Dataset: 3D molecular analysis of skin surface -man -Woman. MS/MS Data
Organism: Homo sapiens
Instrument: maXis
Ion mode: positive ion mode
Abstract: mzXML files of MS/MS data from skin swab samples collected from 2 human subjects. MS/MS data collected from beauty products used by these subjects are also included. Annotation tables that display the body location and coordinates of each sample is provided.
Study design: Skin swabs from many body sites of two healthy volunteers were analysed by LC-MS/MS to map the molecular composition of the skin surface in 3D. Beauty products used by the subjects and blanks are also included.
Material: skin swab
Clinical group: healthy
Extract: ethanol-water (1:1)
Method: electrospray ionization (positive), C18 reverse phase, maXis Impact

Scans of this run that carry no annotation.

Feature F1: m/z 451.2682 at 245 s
114.8798 15
181.1017 15
198.1170 19
199.1071 19
215.0809 24
223.0878 17
224.1474 26
236.1029 14
241.9958 21
250.2326 23
278.2177 16
285.1390 16
293.2383 21
315.1249 23
329.1308 19
338.0991 18
361.2117 19
370.4546 17
375.1815 21
388.4076 19
389.0708 16
393.2355 16
394.2268 18
404.3044 17
413.1447 17
417.2367 15
431.2897 15
431.7693 24
433.2388 20
435.2337 16
449.2063 31
449.2590 20
449.3563 17
449.4829 19
449.7614 16
451.2623 100

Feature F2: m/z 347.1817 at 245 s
131.0466 23
151.1339 31
156.1965 31
165.0855 42
175.9110 16
187.1104 31
209.9973 18
231.1684 25
233.1518 20
248.2749 30
258.0537 30
271.8342 23
273.7309 22
277.0934 10
283.0792 31
283.3505 42
291.1867 28
303.1606 33
309.0701 20
309.2275 29
325.0058 5
326.1227 36
344.6780 30
345.1290 35
345.1844 32
347.1847 100

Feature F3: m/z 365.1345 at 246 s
80.9183 5
123.0497 4
123.0807 6
129.0650 5
167.1067 5
193.0925 5
193.1146 4
195.0973 3
235.8918 4
239.1341 6
240.1755 5
265.1356 4
275.3270 6
287.3344 5
289.7890 5
291.1205 10
293.2212 5
299.1849 4
301.1331 4
305.1738 5
305.2225 4
307.1380 5
309.1679 8
310.1767 5
319.0872 4
322.2629 6
322.3380 5
339.1061 5
339.2234 6
345.1288 3
347.1878 5
349.1673 4
363.1714 7
363.2268 4
363.2723 4
365.1360 100

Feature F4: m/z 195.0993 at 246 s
114.0280 27
135.0480 21
152.9474 26
176.0800 38
182.8414 28
184.1004 5
193.1146 68
195.0963 100

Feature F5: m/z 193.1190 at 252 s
98.9773 17
123.1182 17
129.0199 14
135.0554 19
143.9827 24
149.9666 9
150.9822 12
152.9549 24
156.1020 7
161.0545 35
165.1238 23
167.9698 12
175.0489 15
176.0272 20
180.1094 7
180.1307 22
183.0623 19
191.1329 14
193.1196 100

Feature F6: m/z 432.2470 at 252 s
115.0398 62
127.0605 55
159.0125 58
167.0708 54
191.1036 55
218.1039 47
237.1071 72
239.0326 62
241.1049 64
247.1284 50
258.0857 57
265.1389 54
269.1043 51
279.2179 49
284.0478 85
296.0706 62
307.9863 46
311.2258 61
319.1478 54
325.0775 62
325.1816 50
330.0378 68
335.1776 100
337.1775 57
347.1879 67
365.1869 53
374.1067 50
380.0509 53
387.1339 57
394.1973 62
403.2206 68
405.1493 50
416.2007 47
417.2570 50
418.2740 51
430.7237 47

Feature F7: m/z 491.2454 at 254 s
135.0850 56
153.0893 68
159.1204 84
164.0768 59
187.1130 75
207.1458 81
210.1126 87
223.0937 59
225.0810 71
239.1279 59
246.9657 60
259.1290 54
274.1920 54
278.1413 60
305.1212 83
309.1645 56
310.1662 60
311.1238 78
337.0933 56
353.1207 67
380.1012 78
392.2020 70
414.4887 57
418.1477 59
429.2748 62
433.0812 59
449.1452 62
455.1677 71
455.2399 60
455.2781 68
457.2082 60
464.3473 76
472.2379 62
474.2296 60
476.2819 57
491.2466 100

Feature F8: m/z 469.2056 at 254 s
141.0909 28
159.0476 24
167.0733 26
179.0691 23
227.0951 23
229.1061 24
241.9276 23
251.1291 30
257.1145 28
261.1096 25
263.1301 31
275.0760 28
283.1092 28
292.1316 24
297.1400 30
297.2430 31
302.1495 23
317.1065 23
323.1532 22
325.1313 27
327.2053 22
333.1074 30
340.1956 22
349.2007 28
364.1682 24
365.1905 23
379.1628 26
382.6744 22
426.2245 23
431.2193 22
448.1629 28
449.1316 26
450.2384 26
467.1791 24
467.2289 38
469.2003 100

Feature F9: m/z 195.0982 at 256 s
82.0700 24
94.9305 18
97.1070 17
97.9897 22
114.0195 23
119.0838 29
123.1160 22
125.9590 13
126.8362 12
135.0133 7
135.0529 24
137.0981 24
151.0750 28
151.1132 24
154.0226 29
155.0667 6
161.0556 47
174.9856 16
176.0800 23
193.1119 20
195.0983 100

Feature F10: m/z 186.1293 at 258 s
124.0097 32
127.0918 26
143.0360 30
144.9347 36
145.1043 82
145.9885 31
146.1112 40
147.8945 8
157.1381 37
158.1552 26
161.9649 21
163.1178 100
163.9442 29
164.1149 47
165.0341 21
184.0976 33
184.1429 27

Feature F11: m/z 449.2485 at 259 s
95.0818 15
125.0737 17
150.0981 14
154.0942 13
168.1761 16
171.0976 14
177.1088 14
179.1037 17
221.1093 13
245.1361 14
249.1223 18
267.1161 15
275.1453 22
290.1143 18
291.1287 15
294.2138 14
296.1253 19
307.1572 16
309.1714 16
309.1994 19
320.2758 14
336.1913 14
346.9801 14
358.2030 14
376.8602 14
387.1532 15
393.0893 22
430.2320 13
430.2671 16
431.2388 16
434.2375 15
446.7609 14
446.9965 15
447.2346 31
447.2863 29
449.2531 100

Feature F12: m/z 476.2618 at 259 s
120.0785 89
160.0054 65
167.0732 77
177.1168 63
179.0690 86
187.1157 84
190.1198 63
205.1226 61
206.1187 98
217.9627 68
223.0729 58
226.9151 60
227.1190 86
233.1912 82
237.0978 70
249.1505 81
262.1075 100
265.1129 54
291.1764 70
298.1632 72
308.8915 72
354.0938 72
368.1136 91
370.3012 82
377.2003 65
393.2472 60
410.2247 51
425.1281 58
434.2541 60
440.2347 77
455.2907 53
457.1570 54
458.1577 82
461.3242 84
473.2374 63
473.9565 47
